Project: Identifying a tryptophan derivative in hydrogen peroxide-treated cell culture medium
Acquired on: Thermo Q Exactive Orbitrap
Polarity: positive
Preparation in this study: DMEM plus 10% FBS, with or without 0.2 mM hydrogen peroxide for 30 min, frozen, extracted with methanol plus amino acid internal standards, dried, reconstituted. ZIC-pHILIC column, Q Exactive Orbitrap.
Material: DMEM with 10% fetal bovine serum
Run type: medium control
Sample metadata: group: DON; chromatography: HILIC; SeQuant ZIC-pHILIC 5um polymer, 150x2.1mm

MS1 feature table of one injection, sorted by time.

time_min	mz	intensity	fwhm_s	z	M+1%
3.17	218.0809	1.1e5	6	-	-
3.17	131.0815	1.0e5	11	-	-
3.17	139.1116	9.2e4	31	-	-
3.17	199.1436	7.8e4	19	-	-
3.17	167.9934	7.2e4	7	-	-
3.17	357.9552	6.9e4	8	-	-
3.19	253.1636	4.5e5	11	-	-
3.19	218.1381	4.4e5	9	-	-
3.19	323.2053	4.2e5	11	-	-
3.19	257.1057	3.3e5	11	-	-
3.19	192.1014	2.9e5	12	-	-
3.19	198.1847	2.7e5	9	-	-
3.19	230.2472	2.4e5	14	-	-
3.19	266.1716	2.0e5	7	-	-
3.19	89.0715	1.9e5	11	-	-
3.19	295.0559	1.7e5	14	-	-
3.19	158.0744	1.6e5	8	-	-
3.19	169.1222	1.6e5	23	-	-
3.19	144.1017	1.4e5	9	-	-
3.19	204.1227	1.4e5	12	-	-
3.19	270.1116	1.3e5	26	-	-
3.19	180.1741	1.2e5	7	-	-
3.19	208.1692	1.2e5	7	-	-
3.19	209.1167	1.2e5	36	-	-
3.19	182.1172	1.1e5	22	-	-
3.19	237.0142	1.1e5	11	-	-
3.19	277.1270	1.1e5	23	-	-
3.19	263.1480	1.1e5	16	-	-
3.19	190.1222	1.1e5	13	-	-
3.19	237.1228	9.0e4	9	-	-
3.19	279.1329	7.7e4	7	-	-
3.19	163.1479	7.6e4	12	-	-
3.19	272.7727	6.4e4	8	-	-
3.19	248.0732	6.2e4	9	-	-
3.22	171.1073	3.5e5	11	-	-
3.22	253.0455	2.1e5	11	-	-
3.22	203.0843	1.9e5	9	-	-
3.22	176.0702	1.7e5	9	-	-
3.22	227.1636	1.5e5	21	-	-
3.22	200.0849	8.7e4	9	-	-
3.22	227.1383	8.5e4	18	-	-
3.22	90.0555	8.3e4	9	-	-
3.22	208.1328	7.3e4	10	-	-
3.22	270.1262	5.9e4	8	-	-
3.22	419.3140	5.8e4	13	-	-
3.25	343.2944	3.8e5	14	1	22
3.25	294.1537	3.1e5	16	-	-
3.25	226.1643	2.6e5	9	-	-
3.25	207.1125	2.0e5	11	-	-
3.25	217.1177	1.6e5	11	-	-
3.25	268.1744	1.6e5	16	-	-
3.25	123.1169	1.3e5	33	-	-
3.25	371.2264	1.2e5	8	-	-
3.25	371.2529	1.1e5	10	-	-
3.25	120.0809	1.1e5	19	-	-
3.25	236.1275	8.7e4	24	-	-
3.25	217.1541	8.6e4	9	-	-
3.25	146.1173	7.6e4	6	-	-
3.25	187.1324	7.3e4	14	-	-
3.27	117.0912	3.7e5	10	-	-
3.27	211.1437	2.8e5	13	-	-
3.27	247.1533	1.8e5	10	-	-
3.27	256.7056	1.6e5	14	-	-
3.27	232.1537	1.4e5	18	-	-
3.27	228.1047	1.3e5	8	-	-
3.27	157.0970	1.3e5	19	-	-
3.27	229.1177	1.2e5	11	-	-
3.27	253.1426	1.2e5	30	-	-
3.27	165.1021	9.1e4	15	-	-
3.27	194.1536	9.1e4	21	-	-
3.27	228.1158	8.1e4	6	-	-
3.27	179.1175	8.0e4	9	-	-
3.27	151.1116	7.7e4	18	-	-
3.30	211.1225	1.6e5	13	-	-
3.30	243.1697	1.4e5	11	-	-
3.30	238.0345	1.2e5	15	-	-
3.30	136.0868	1.1e5	13	-	-
3.30	186.0943	9.2e4	6	-	-
3.30	142.1224	5.6e4	26	-	-
3.33	172.1329	4.3e5	21	-	-
3.33	182.0574	3.8e5	9	-	-
3.33	128.1070	2.7e5	10	-	-
3.33	256.0957	2.6e5	13	-	-
3.33	248.1272	1.7e5	10	-	-
3.33	115.0756	1.4e5	31	-	-
3.33	203.1385	1.3e5	9	-	-
3.33	252.2023	1.3e5	8	-	-
3.33	229.0855	1.3e5	16	-	-
3.33	326.2162	1.3e5	8	-	-
3.33	383.7332	1.0e5	11	-	-
3.33	114.0552	9.0e4	10	-	-
3.33	182.0808	8.6e4	15	-	-
3.36	326.1969	4.4e5	8	-	-
3.36	342.2375	4.1e5	7	-	-
3.36	215.1274	3.7e5	9	-	-
3.36	185.1169	3.5e5	13	-	-
3.36	109.1015	2.8e5	35	-	-
3.36	197.1167	2.8e5	13	-	-
3.36	190.1432	2.8e5	10	-	-
3.36	233.1376	2.5e5	7	-	-
3.36	155.1063	2.1e5	22	-	-
3.36	111.1171	2.0e5	8	-	-
3.36	213.1115	1.8e5	8	-	-
3.36	413.2745	1.6e5	7	-	-
3.36	325.2001	1.5e5	7	-	-
3.36	276.1431	1.5e5	21	-	-
3.36	179.1063	1.5e5	33	-	-
3.36	243.1220	1.5e5	8	-	-
3.36	151.1226	1.4e5	10	-	-
3.36	453.3419	1.4e5	9	-	-
3.36	271.1758	1.4e5	13	-	-
3.36	309.1898	1.4e5	10	-	-
3.36	86.0970	1.2e5	17	-	-
3.36	266.1590	1.2e5	10	-	-
3.36	158.1173	1.2e5	17	-	-
3.36	228.1585	1.2e5	8	-	-
3.36	271.1532	1.1e5	10	-	-
3.36	348.3096	1.1e5	16	-	-
3.36	316.2220	1.1e5	13	-	-
3.36	249.1326	1.1e5	10	-	-
3.36	72.0450	1.0e5	19	-	-
3.36	200.1277	9.9e4	19	-	-
3.36	220.1536	9.8e4	15	-	-
3.36	213.1228	9.6e4	14	-	-
3.36	292.1746	9.1e4	26	-	-
3.36	243.1443	8.8e4	7	-	-
3.36	111.0919	8.4e4	14	-	-
3.36	149.0959	8.0e4	13	-	-
3.36	131.0703	7.8e4	7	-	-
3.36	183.1487	7.3e4	14	-	-
3.36	185.1281	7.1e4	8	-	-
3.36	70.0658	5.4e4	11	-	-
3.36	444.2472	4.9e4	10	-	-
3.38	251.1480	4.7e5	7	-	-
3.38	340.1954	4.7e5	7	-	-
3.38	323.1690	4.4e5	7	-	-
3.38	282.1899	4.3e5	7	-	-
3.38	202.0856	4.1e5	5	-	-
3.38	261.1297	4.0e5	8	-	-
3.38	229.1540	3.7e5	10	-	-
3.38	402.2110	3.2e5	7	-	-
3.38	116.0708	2.7e5	11	-	-
3.38	180.1016	2.6e5	23	-	-
3.38	230.1491	2.6e5	5	-	-
3.38	261.0684	2.5e5	7	-	-
3.38	234.1329	2.4e5	7	-	-
3.38	219.1222	2.2e5	7	-	-
3.38	227.1272	2.2e5	24	-	-
3.38	180.0806	2.2e5	7	-	-
3.38	265.1283	2.2e5	8	-	-
3.38	199.0959	2.1e5	16	-	-
3.38	208.0962	2.0e5	8	-	-
3.38	236.1487	2.0e5	8	-	-
3.38	173.1282	1.9e5	11	-	-
3.38	222.1326	1.9e5	7	-	-
3.38	141.0907	1.9e5	8	-	-
3.38	245.1373	1.8e5	8	-	-
3.38	169.0856	1.8e5	53	-	-
3.38	281.1741	1.7e5	11	-	-
3.38	238.9460	1.7e5	8	-	-
3.38	221.1375	1.7e5	7	-	-
3.38	378.2110	1.7e5	5	-	-
3.38	165.0907	1.7e5	22	-	-
3.38	260.1484	1.6e5	8	-	-
3.38	366.1436	1.6e5	7	-	-
3.38	196.0962	1.6e5	14	-	-
3.38	280.1743	1.5e5	19	-	-
3.38	181.0856	1.5e5	8	-	-
3.38	195.1011	1.4e5	7	-	-
3.38	153.0907	1.4e5	13	-	-
3.38	225.1117	1.4e5	8	-	-
3.38	244.1533	1.4e5	8	-	-
3.38	244.1649	1.4e5	10	-	-
3.38	111.0807	1.4e5	15	-	-
3.38	202.1433	1.4e5	23	-	-
3.38	297.1003	1.3e5	7	-	-
3.38	179.1273	1.3e5	16	-	-
3.38	137.0960	1.3e5	26	-	-
3.38	290.1590	1.3e5	7	-	-
3.38	216.1222	1.2e5	8	-	-
3.38	270.1534	1.2e5	7	-	-
3.38	199.1324	1.2e5	26	-	-
3.38	272.1593	1.2e5	7	-	-
3.38	187.0959	1.2e5	23	-	-
3.38	328.2219	1.2e5	11	-	-
3.38	697.8851	1.2e5	8	-	-
3.38	218.1020	1.1e5	10	-	-
3.38	257.1483	1.1e5	10	-	-
3.38	246.1328	1.1e5	7	-	-
3.38	298.1852	1.1e5	7	-	-
3.38	127.0752	1.1e5	10	-	-
3.38	125.0962	1.0e5	22	-	-
3.38	107.0858	1.0e5	38	-	-
3.38	212.1276	1.0e5	8	-	-
3.38	312.2004	9.9e4	11	-	-
3.38	128.0705	9.8e4	8	-	-
3.38	210.1119	9.6e4	7	-	-
3.38	211.0960	9.5e4	7	-	-
3.38	170.1174	9.1e4	16	-	-
3.38	198.1118	8.6e4	19	-	-
3.38	609.8570	8.5e4	5	-	-
3.38	189.1118	8.3e4	16	-	-
3.38	119.0856	8.1e4	10	-	-
3.38	257.1374	7.8e4	10	-	-
3.38	183.1122	7.8e4	7	-	-
3.38	157.0857	7.3e4	12	-	-
3.38	135.1167	7.1e4	25	-	-
3.38	219.1122	7.1e4	12	-	-
3.38	340.2583	6.7e4	10	-	-
3.38	228.1011	6.5e4	40	-	-
3.38	113.0599	6.3e4	16	-	-
3.38	151.0751	5.8e4	36	-	-
3.42	239.0797	4.8e5	10	-	-
3.42	296.1694	4.7e5	21	-	-
3.42	342.2626	2.9e5	8	-	-
3.42	256.0987	2.7e5	8	-	-
3.42	364.1955	2.3e5	7	-	-
3.42	107.0495	2.0e5	13	-	-
3.44	125.0710	1.5e5	16	-	-
3.44	186.1119	1.3e5	38	-	-
3.44	161.0740	1.2e5	19	-	-
3.44	181.0645	7.9e4	9	-	-
3.44	205.1695	5.9e4	19	-	-
3.47	212.0194	1.6e5	14	-	-
3.47	160.1329	6.9e4	13	-	-
3.47	295.1641	6.9e4	59	-	-
3.47	133.0794	6.6e4	6	-	-
3.47	369.3503	5.1e4	13	-	-
3.47	186.1232	4.6e4	39	-	-
3.47	199.0530	3.6e4	10	-	-
3.50	354.1435	2.6e5	24	1	22
3.50	250.0501	2.1e5	27	-	-
3.50	166.0860	2.1e5	19	-	-
3.50	124.0870	2.0e5	53	-	-
3.50	194.9733	1.8e5	12	-	-
3.50	195.2700	1.6e5	11	-	-
3.50	123.0404	1.4e5	42	-	-
3.50	174.0911	1.3e5	9	-	-
3.50	212.0378	1.1e5	31	-	-
3.50	239.2172	1.0e5	16	-	-
3.50	235.0794	1.0e5	30	-	-
3.50	307.1140	1.0e5	19	-	-
3.50	97.9918	9.3e4	39	-	-
3.50	196.0749	8.7e4	6	-	-
3.50	137.0820	8.7e4	9	-	-
3.50	194.0844	8.5e4	10	-	-
3.50	256.2507	6.5e4	13	-	-
3.50	228.1226	5.7e4	17	-	-
3.50	114.0664	4.2e4	19	-	-
3.50	139.0863	4.1e4	28	-	-
3.52	238.1641	1.9e5	23	-	-
3.52	212.2043	1.4e5	21	-	-
3.52	196.1750	8.7e4	21	-	-
3.52	219.1154	8.7e4	16	-	-
3.52	292.1068	7.8e4	19	-	-
3.52	198.1295	6.3e4	19	-	-
3.52	195.0225	6.1e4	26	-	-
3.52	127.0865	5.9e4	26	-	-
3.52	331.9553	4.6e4	19	-	-
3.52	180.1127	4.0e4	15	-	-
3.52	169.1331	3.8e4	29	-	-
3.54	134.0633	3.9e5	13	1	6
3.54	300.9911	2.4e5	19	1	13
3.54	150.0547	8.7e4	12	-	-
3.54	216.1339	7.1e4	19	-	-
3.54	285.1323	6.9e4	25	-	-
3.54	191.0910	6.1e4	12	-	-
3.54	332.9456	6.0e4	32	-	-
3.54	260.0188	5.2e4	15	-	-
3.54	202.1543	5.0e4	20	-	-
3.54	144.9274	5.0e4	48	-	-
3.54	195.2723	4.8e4	20	-	-
3.54	87.0558	4.6e4	22	-	-
3.54	203.2226	4.3e4	11	-	-
3.57	215.9775	1.5e5	14	-	-
3.57	192.1226	1.3e5	23	-	-
3.57	162.9840	8.0e4	29	-	-
3.57	216.0794	6.7e4	15	-	-
3.57	240.1796	5.9e4	18	-	-
3.57	233.0043	3.6e4	8	-	-
3.59	152.1278	1.8e5	15	-	-
3.59	136.0756	1.6e5	19	-	-
3.59	298.3457	1.4e5	33	-	-
3.59	246.2420	1.4e5	21	-	-
3.59	166.0971	1.2e5	19	-	-
3.59	146.0598	1.1e5	14	-	-
3.59	193.0942	9.0e4	36	-	-
3.59	298.2728	6.5e4	28	-	-
3.59	147.1125	5.9e4	22	-	-
3.59	354.4080	5.0e4	24	-	-
3.59	222.0036	4.8e4	12	-	-
3.59	164.9810	4.7e4	22	-	-
3.59	113.1075	4.4e4	63	-	-
3.59	111.0443	3.8e4	25	-	-
3.62	135.1015	2.0e5	18	-	-
3.62	174.1486	1.6e5	33	-	-
3.62	330.9474	1.3e5	69	-	-
3.62	194.0366	7.9e4	14	-	-
3.62	131.0702	4.5e4	41	-	-
3.62	89.0795	3.8e4	15	-	-
3.64	212.2059	1.2e5	11	-	-
3.64	212.0398	6.9e4	14	-	-
3.64	271.1753	3.6e4	18	-	-
3.66	215.0696	3.0e5	15	1	14
3.66	134.0712	1.1e5	12	-	-
3.66	132.1018	1.0e5	38	-	-
3.66	138.0911	6.2e4	36	-	-
3.66	180.1590	5.3e4	19	-	-
3.66	176.1276	4.3e4	10	-	-
3.66	168.1017	3.7e4	38	-	-
3.68	217.1040	4.0e5	21	1	11
3.68	236.0909	3.3e5	45	1	11
3.68	190.0495	2.8e5	23	-	-
3.68	136.0214	2.7e5	19	-	-
3.68	207.1222	1.6e5	36	-	-
3.68	166.0651	1.6e5	30	-	-
3.68	129.0658	8.9e4	28	-	-
3.68	178.1069	8.0e4	21	-	-
3.68	225.0142	7.7e4	16	-	-
3.68	192.0652	7.6e4	24	-	-
3.68	184.1442	6.6e4	13	-	-
3.68	175.1154	6.6e4	19	-	-
3.68	214.0983	6.4e4	19	-	-
3.68	171.0761	5.4e4	19	-	-
3.68	148.0390	5.0e4	14	-	-
3.68	258.9270	4.9e4	9	-	-
3.68	232.1173	4.6e4	19	-	-
3.68	272.1118	4.6e4	18	-	-
3.68	194.9244	4.4e4	17	-	-
3.68	200.1448	4.4e4	17	-	-
3.68	247.0528	4.2e4	43	-	-
3.68	258.0727	4.1e4	48	-	-
3.70	224.1485	1.6e5	62	-	-
3.70	256.9286	1.1e5	13	-	-
3.70	227.1746	6.0e4	28	-	-
3.70	203.2228	5.9e4	13	-	-
3.70	195.0240	5.3e4	17	-	-
3.70	255.9209	4.6e4	9	-	-
3.70	157.1697	4.5e4	47	-	-
3.70	228.2315	4.4e4	77	-	-
3.70	100.0397	3.8e4	27	-	-
3.72	103.0869	2.2e5	15	-	-
3.72	111.0556	1.9e5	19	-	-
3.72	355.3015	9.5e4	35	-	-
3.72	208.1171	8.7e4	24	-	-
3.72	124.0758	7.9e4	14	-	-
3.72	141.0656	7.7e4	18	-	-
3.72	328.1508	5.8e4	19	-	-
3.72	228.1336	5.4e4	25	-	-
3.72	126.0914	4.8e4	19	-	-
3.72	209.1529	4.8e4	189	-	-
3.72	145.1285	4.5e4	14	-	-
3.72	143.1487	4.2e4	13	-	-
3.72	182.0919	4.0e4	24	-	-
3.75	195.0589	2.2e5	15	1	17
3.75	221.1690	2.0e5	36	2	33
3.75	176.0703	8.2e4	22	-	-
3.75	148.0764	6.4e4	15	-	-
3.75	141.1021	4.8e4	28	-	-
3.75	157.0856	4.3e4	23	-	-
3.77	195.0738	4.7e5	5	-	-
3.83	162.0580	4.8e5	39	-	-
3.83	222.0519	3.8e5	14	1	8
3.83	189.1230	7.1e4	26	-	-
3.83	84.0643	4.9e4	182	-	-
3.83	129.1022	4.2e4	36	-	-
3.83	169.0969	3.9e4	30	-	-
3.85	252.1432	3.5e5	31	1	11
3.85	223.9490	1.7e5	49	-	-
3.85	270.3144	1.7e5	45	1	22
3.85	257.0985	1.1e5	23	-	-
3.85	143.0814	8.2e4	23	-	-
3.85	225.9472	7.1e4	46	-	-
3.85	153.0654	6.8e4	19	-	-
3.85	199.0747	3.7e4	29	-	-
3.89	155.1064	9.8e4	27	-	-
3.91	138.0660	4.2e5	13	1	6
3.91	236.1200	6.9e4	33	-	-
3.94	151.0620	1.8e5	9	-	-
3.94	243.0867	1.1e5	25	-	-
3.94	332.9631	4.5e4	12	-	-
3.94	108.0559	3.7e4	14	-	-
3.96	168.1616	1.1e5	20	-	-
3.96	173.0707	8.5e4	17	-	-
3.96	270.9408	6.7e4	13	-	-
3.96	332.3299	3.8e4	52	-	-
3.98	265.0687	9.0e4	23	-	-
3.98	110.0603	8.8e4	26	-	-
3.98	170.0920	7.1e4	39	-	-
3.98	169.0757	5.9e4	16	-	-
3.98	144.1018	4.1e4	33	-	-
3.98	162.1120	4.1e4	27	-	-
3.98	157.0969	4.1e4	40	-	-
4.00	147.0551	2.7e5	16	-	-
4.00	107.0706	1.6e5	30	-	-
4.00	146.0809	5.5e4	21	-	-
4.00	90.0636	5.1e4	22	-	-
4.02	120.0558	1.4e5	13	-	-
4.02	137.0708	4.7e4	22	-	-
4.05	116.0530	1.8e5	18	-	-
